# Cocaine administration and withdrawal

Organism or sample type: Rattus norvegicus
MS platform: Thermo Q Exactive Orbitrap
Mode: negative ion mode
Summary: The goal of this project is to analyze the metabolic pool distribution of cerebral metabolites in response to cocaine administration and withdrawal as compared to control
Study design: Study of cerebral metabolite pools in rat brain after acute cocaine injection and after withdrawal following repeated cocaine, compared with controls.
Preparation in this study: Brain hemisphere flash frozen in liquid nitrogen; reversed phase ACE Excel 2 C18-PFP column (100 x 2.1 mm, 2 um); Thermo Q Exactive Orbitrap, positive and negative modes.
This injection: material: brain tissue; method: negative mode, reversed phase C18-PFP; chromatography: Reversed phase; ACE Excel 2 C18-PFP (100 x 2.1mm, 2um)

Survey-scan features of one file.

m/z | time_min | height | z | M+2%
642.0 | 0.66 | 2.4e4 | - | -
648.7 | 0.66 | 2.4e4 | - | -
429.8 | 0.66 | 2.4e4 | - | -
713.7 | 0.66 | 2.4e4 | 1 | -
189.0 | 0.66 | 2.4e4 | - | -
720.1 | 0.66 | 2.4e4 | - | -
924.8 | 0.66 | 2.3e4 | - | -
686.8 | 0.66 | 2.3e4 | - | -
645.9 | 0.66 | 2.3e4 | - | -
819.9 | 0.66 | 2.3e4 | - | -
585.0 | 0.66 | 2.2e4 | - | -
524.0 | 0.66 | 2.2e4 | - | -
291.1 | 0.66 | 2.2e4 | - | -
635.0 | 0.66 | 2.2e4 | - | -
732.0 | 0.66 | 2.2e4 | - | -
303.1 | 0.66 | 2.2e4 | - | -
456.8 | 0.66 | 2.2e4 | - | -
818.0 | 0.66 | 2.2e4 | - | -
507.8 | 0.66 | 2.2e4 | - | -
806.4 | 0.66 | 2.2e4 | - | -
841.0 | 0.66 | 2.2e4 | - | -
766.9 | 0.66 | 2.1e4 | - | -
448.9 | 0.66 | 2.1e4 | - | -
922.9 | 0.66 | 2.1e4 | - | -
958.4 | 0.66 | 2.1e4 | - | -
908.8 | 0.66 | 2.1e4 | - | -
870.6 | 0.66 | 2.0e4 | - | -
965.7 | 0.66 | 2.0e4 | - | -
969.9 | 0.66 | 2.0e4 | - | -
535.7 | 0.66 | 2.0e4 | - | -
982.9 | 0.66 | 2.0e4 | - | -
407.1 | 0.66 | 2.0e4 | - | -
761.9 | 0.66 | 2.0e4 | - | -
504.8 | 0.66 | 1.9e4 | - | -
775.0 | 0.66 | 1.9e4 | - | -
393.0 | 0.66 | 1.9e4 | - | -
587.0 | 0.66 | 1.9e4 | - | -
437.9 | 0.66 | 1.9e4 | - | -
539.9 | 0.66 | 1.8e4 | - | -
827.1 | 0.66 | 1.8e4 | - | -
653.9 | 0.66 | 1.8e4 | - | -
661.9 | 0.66 | 1.8e4 | - | -
465.0 | 0.66 | 1.8e4 | - | -
707.8 | 0.66 | 1.7e4 | - | -
552.0 | 0.66 | 1.7e4 | - | -
608.6 | 0.66 | 1.7e4 | - | -
948.8 | 0.66 | 1.7e4 | - | -
963.8 | 0.66 | 1.7e4 | - | -
637.0 | 0.66 | 1.7e4 | - | -
697.9 | 0.66 | 1.7e4 | - | -
981.8 | 0.66 | 1.6e4 | - | -
519.9 | 0.66 | 1.6e4 | - | -
479.1 | 0.66 | 1.6e4 | - | -
986.8 | 0.66 | 1.6e4 | - | -
198.9 | 0.66 | 1.6e4 | - | -
460.0 | 0.66 | 1.6e4 | - | -
602.8 | 0.66 | 1.5e4 | - | -
940.7 | 0.66 | 1.5e4 | - | -
875.4 | 0.66 | 1.5e4 | - | -
978.7 | 0.66 | 1.4e4 | - | -
560.0 | 0.66 | 1.4e4 | - | -
724.1 | 0.66 | 1.3e4 | - | -
442.0 | 0.67 | 3.3e4 | - | -
423.0 | 0.67 | 3.3e4 | - | -
398.0 | 0.67 | 3.1e4 | - | -
363.0 | 0.67 | 3.1e4 | - | -
755.9 | 0.67 | 3.0e4 | - | -
399.9 | 0.67 | 3.0e4 | - | -
931.0 | 0.67 | 2.7e4 | - | -
708.7 | 0.67 | 2.7e4 | - | -
473.8 | 0.67 | 2.6e4 | - | -
985.4 | 0.67 | 2.6e4 | - | -
371.0 | 0.67 | 2.5e4 | - | -
778.8 | 0.67 | 2.5e4 | - | -
416.0 | 0.67 | 2.5e4 | - | -
781.1 | 0.67 | 2.4e4 | - | -
512.0 | 0.67 | 2.3e4 | - | -
972.3 | 0.67 | 2.3e4 | - | -
426.1 | 0.67 | 2.3e4 | - | -
576.9 | 0.67 | 2.2e4 | - | -
422.1 | 0.67 | 2.2e4 | - | -
895.6 | 0.67 | 2.2e4 | - | -
815.0 | 0.67 | 2.2e4 | - | -
821.8 | 0.67 | 2.2e4 | - | -
447.8 | 0.67 | 2.2e4 | - | -
572.7 | 0.67 | 2.1e4 | - | -
685.9 | 0.67 | 2.1e4 | - | -
573.8 | 0.67 | 2.1e4 | - | -
853.7 | 0.67 | 2.1e4 | - | -
672.8 | 0.67 | 2.1e4 | - | -
226.0 | 0.67 | 1.9e4 | - | -
814.0 | 0.67 | 1.9e4 | - | -
589.0 | 0.67 | 1.9e4 | - | -
773.0 | 0.67 | 1.9e4 | - | -
594.9 | 0.67 | 1.9e4 | - | -
530.9 | 0.67 | 1.9e4 | - | -
651.7 | 0.67 | 1.9e4 | - | -
636.0 | 0.67 | 1.9e4 | - | -
791.8 | 0.67 | 1.8e4 | - | -
889.9 | 0.67 | 1.8e4 | - | -
